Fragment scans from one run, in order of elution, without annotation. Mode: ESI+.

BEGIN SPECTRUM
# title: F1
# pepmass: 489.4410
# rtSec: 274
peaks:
(489.4387, 100)
(472.3334, 65)
(416.3590, 32)
(360.2234, 5)
(360.2091, 23)
(359.2018, 18)
(278.2165, 20)
(209.1145, 4)
(166.0982, 3)
(165.0902, 5)
(133.0887, 6)
END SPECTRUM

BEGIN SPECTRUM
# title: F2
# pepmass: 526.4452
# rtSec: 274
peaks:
(526.4497, 100)
(397.2916, 26)
(385.2719, 29)
(209.1216, 19)
(100.1155, 32)
END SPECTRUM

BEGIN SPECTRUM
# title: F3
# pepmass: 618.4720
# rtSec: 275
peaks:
(601.4459, 32)
(489.3091, 100)
(289.2147, 33)
(277.2120, 43)
(265.1443, 63)
(221.1220, 19)
(197.1156, 82)
(175.1095, 9)
END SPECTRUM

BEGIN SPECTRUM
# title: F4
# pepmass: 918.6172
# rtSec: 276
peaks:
(918.6065, 100)
(901.5365, 3)
(900.5430, 2)
(858.4894, 3)
(858.4563, 3)
(820.5251, 14)
(641.5078, 6)
(613.8947, 3)
(437.2003, 5)
(277.2162, 3)
(133.0830, 1)
END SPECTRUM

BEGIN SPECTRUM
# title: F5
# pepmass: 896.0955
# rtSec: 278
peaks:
(896.0947, 100)
(810.5051, 5)
(505.4717, 94)
(277.2190, 7)
(233.1876, 13)
(177.1108, 6)
END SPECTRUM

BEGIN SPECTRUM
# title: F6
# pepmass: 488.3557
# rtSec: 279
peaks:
(488.3596, 100)
(471.3389, 52)
(359.2145, 20)
(321.2434, 4)
(209.1035, 3)
(165.0885, 6)
END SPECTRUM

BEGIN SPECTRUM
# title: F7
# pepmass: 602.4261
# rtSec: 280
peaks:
(602.4262, 100)
(303.2342, 4)
(277.2222, 9)
(259.2117, 1)
(221.1422, 1)
(191.1090, 2)
(147.0785, 1)
(87.0462, 1)
END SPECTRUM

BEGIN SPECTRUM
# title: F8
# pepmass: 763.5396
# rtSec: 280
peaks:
(763.5497, 100)
(574.4826, 6)
(184.0775, 2)
(143.1556, 21)
(133.0899, 2)
END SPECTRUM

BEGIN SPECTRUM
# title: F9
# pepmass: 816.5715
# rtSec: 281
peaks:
(816.5705, 100)
(798.5546, 15)
(782.5706, 7)
(780.5635, 1)
(675.5165, 2)
(639.3332, 1)
(633.4619, 1)
(519.4113, 1)
(341.3046, 2)
(184.0746, 14)
(177.1083, 1)
(100.1177, 1)
END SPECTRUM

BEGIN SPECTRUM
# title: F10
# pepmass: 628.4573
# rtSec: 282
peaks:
(628.4542, 100)
(620.4326, 3)
(593.4083, 17)
(477.3577, 5)
(405.2709, 2)
(349.2306, 1)
(273.1844, 7)
(119.0499, 1)
END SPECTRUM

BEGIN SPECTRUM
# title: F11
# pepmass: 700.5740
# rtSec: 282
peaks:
(700.5692, 100)
(515.3763, 2)
(515.3589, 17)
(403.2319, 3)
(270.0868, 1)
(133.0819, 3)
(121.0634, 2)
(100.1200, 2)
(100.1090, 1)
END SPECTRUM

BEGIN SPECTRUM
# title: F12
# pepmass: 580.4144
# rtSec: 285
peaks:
(580.4112, 100)
(578.5689, 5)
(88.1109, 4)
(57.0701, 1)
END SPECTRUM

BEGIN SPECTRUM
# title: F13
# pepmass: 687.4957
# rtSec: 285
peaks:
(687.4954, 100)
(627.3284, 8)
(59.0629, 6)
END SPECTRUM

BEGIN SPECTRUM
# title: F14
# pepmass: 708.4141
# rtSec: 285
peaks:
(708.4166, 100)
(706.2112, 1)
(691.4572, 14)
(621.3264, 1)
(353.2242, 1)
(303.2322, 1)
(277.2168, 3)
(233.1900, 3)
(221.1421, 1)
(209.1206, 1)
(177.1128, 2)
(163.1209, 1)
(147.0745, 1)
(133.0855, 2)
(88.1124, 14)
(88.0787, 1)
END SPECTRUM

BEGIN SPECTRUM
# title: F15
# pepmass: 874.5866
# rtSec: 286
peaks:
(874.5855, 100)
(184.0727, 5)
END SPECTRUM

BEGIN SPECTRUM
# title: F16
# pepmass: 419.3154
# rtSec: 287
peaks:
(419.3192, 100)
(293.1703, 22)
(275.1640, 15)
(149.0251, 33)
(85.1047, 5)
(71.0901, 6)
(57.0748, 7)
END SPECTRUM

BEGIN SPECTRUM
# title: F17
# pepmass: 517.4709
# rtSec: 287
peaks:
(517.4722, 100)
(444.4043, 1)
(444.3767, 13)
(416.3825, 1)
(378.3279, 3)
(123.1178, 4)
(81.0733, 1)
END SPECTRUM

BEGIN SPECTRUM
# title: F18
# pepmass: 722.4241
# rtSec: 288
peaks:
(184.0722, 27)
(121.0619, 44)
(102.1255, 100)
END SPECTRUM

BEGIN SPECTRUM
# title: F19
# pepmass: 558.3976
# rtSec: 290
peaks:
(558.3967, 100)
(333.2762, 2)
(147.0861, 5)
(88.1165, 2)
(57.0762, 2)
END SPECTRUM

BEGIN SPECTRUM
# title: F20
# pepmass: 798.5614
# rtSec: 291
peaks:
(798.5529, 100)
(781.5374, 1)
(781.4151, 1)
(780.5468, 25)
(780.4987, 1)
(764.5252, 1)
(639.4614, 2)
(391.2821, 4)
(184.0723, 10)
END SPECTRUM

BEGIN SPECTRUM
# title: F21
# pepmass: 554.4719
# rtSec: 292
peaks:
(425.3261, 100)
(411.3143, 39)
(271.1534, 48)
(223.0663, 14)
END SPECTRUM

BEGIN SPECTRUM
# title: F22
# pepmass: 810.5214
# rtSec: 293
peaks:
(810.5236, 100)
(793.4944, 2)
(792.6000, 7)
(792.5464, 12)
(792.4927, 7)
(184.0745, 7)
END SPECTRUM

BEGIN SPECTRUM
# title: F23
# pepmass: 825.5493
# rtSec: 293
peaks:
(807.5956, 77)
(807.5701, 100)
(807.5411, 64)
(807.5202, 18)
(806.5505, 18)
(789.5533, 63)
(684.5260, 50)
(666.5195, 12)
(546.4329, 37)
(185.0769, 26)
(184.0705, 94)
(95.0819, 9)
END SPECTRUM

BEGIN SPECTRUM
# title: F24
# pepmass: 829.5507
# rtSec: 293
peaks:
(829.5504, 100)
(811.5837, 9)
(769.5074, 4)
(277.2162, 5)
(185.0789, 1)
(184.0674, 8)
END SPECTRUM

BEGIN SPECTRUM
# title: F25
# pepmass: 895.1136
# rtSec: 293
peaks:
(895.1158, 100)
(892.2842, 3)
(504.4639, 4)
(305.2435, 1)
(233.1873, 1)
(133.0804, 1)
END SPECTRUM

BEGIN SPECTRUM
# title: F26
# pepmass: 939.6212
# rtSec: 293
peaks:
(879.5030, 100)
END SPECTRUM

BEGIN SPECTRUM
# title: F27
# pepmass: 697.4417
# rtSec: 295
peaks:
(177.1109, 100)
END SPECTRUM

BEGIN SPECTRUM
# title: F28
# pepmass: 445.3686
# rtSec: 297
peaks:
(445.3684, 11)
(428.3209, 100)
(316.1965, 18)
(316.1752, 9)
(280.9656, 17)
END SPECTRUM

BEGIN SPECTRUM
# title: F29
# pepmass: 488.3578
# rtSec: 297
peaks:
(488.3529, 100)
(471.3374, 64)
(471.3157, 7)
(359.2071, 47)
(277.2159, 17)
END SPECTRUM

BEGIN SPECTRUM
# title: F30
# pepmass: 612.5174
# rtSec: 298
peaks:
(612.5197, 100)
(483.3606, 6)
(445.3699, 23)
(427.3022, 20)
(355.0700, 5)
(315.1979, 11)
(315.1747, 14)
END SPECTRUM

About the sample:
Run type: pooled QC
Method: positive mode
Data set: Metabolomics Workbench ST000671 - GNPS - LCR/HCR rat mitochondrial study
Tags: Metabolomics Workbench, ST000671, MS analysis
